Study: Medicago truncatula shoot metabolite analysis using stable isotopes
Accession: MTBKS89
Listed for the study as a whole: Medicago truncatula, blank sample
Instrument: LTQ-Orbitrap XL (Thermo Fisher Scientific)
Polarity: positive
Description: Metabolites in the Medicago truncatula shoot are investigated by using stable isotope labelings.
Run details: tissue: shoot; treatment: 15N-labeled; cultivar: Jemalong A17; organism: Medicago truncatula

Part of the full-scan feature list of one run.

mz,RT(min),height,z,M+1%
841.694,55.70,1.1e5,-,-
837.742,55.74,1.2e5,1,76
836.739,55.78,1.1e5,-,-
850.253,55.82,2.3e5,1,63
785.519,55.82,1.4e5,1,45
780.564,55.82,1.3e5,1,48
776.234,55.94,4.2e5,1,62
282.280,55.94,2.3e5,1,21
1176.359,56.34,1.8e5,-,-
1150.326,56.46,4.8e5,-,-
845.504,56.46,1.6e5,1,43
551.426,56.58,3.2e5,1,42
567.421,56.58,3.2e5,-,-
601.427,56.58,1.5e5,1,42
445.369,56.58,1.4e5,1,29
376.319,56.58,1.1e5,1,24
568.429,56.62,6.4e5,1,47
585.432,56.62,3.4e5,1,44
813.514,56.62,3.1e5,1,48
808.559,56.62,2.4e5,1,44
840.549,56.62,1.5e5,-,-
354.337,56.62,1.2e5,1,22
583.416,56.62,1.2e5,-,-
1174.360,56.69,2.0e5,1,108
1151.325,56.73,2.3e5,1,42
1177.359,56.73,1.2e5,-,-
945.557,56.81,1.6e5,-,-
124.087,56.89,6.1e5,-,-
1117.674,56.89,5.4e5,1,38
247.167,56.89,5.0e5,-,-
793.499,56.89,2.7e5,-,-
272.151,56.89,2.2e5,-,-
741.446,56.89,2.1e5,-,-
780.553,56.89,1.4e5,-,-
165.114,56.89,1.4e5,-,-
146.981,56.89,1.3e5,-,-
717.446,56.89,1.3e5,-,-
125.082,56.93,1.5e5,-,-
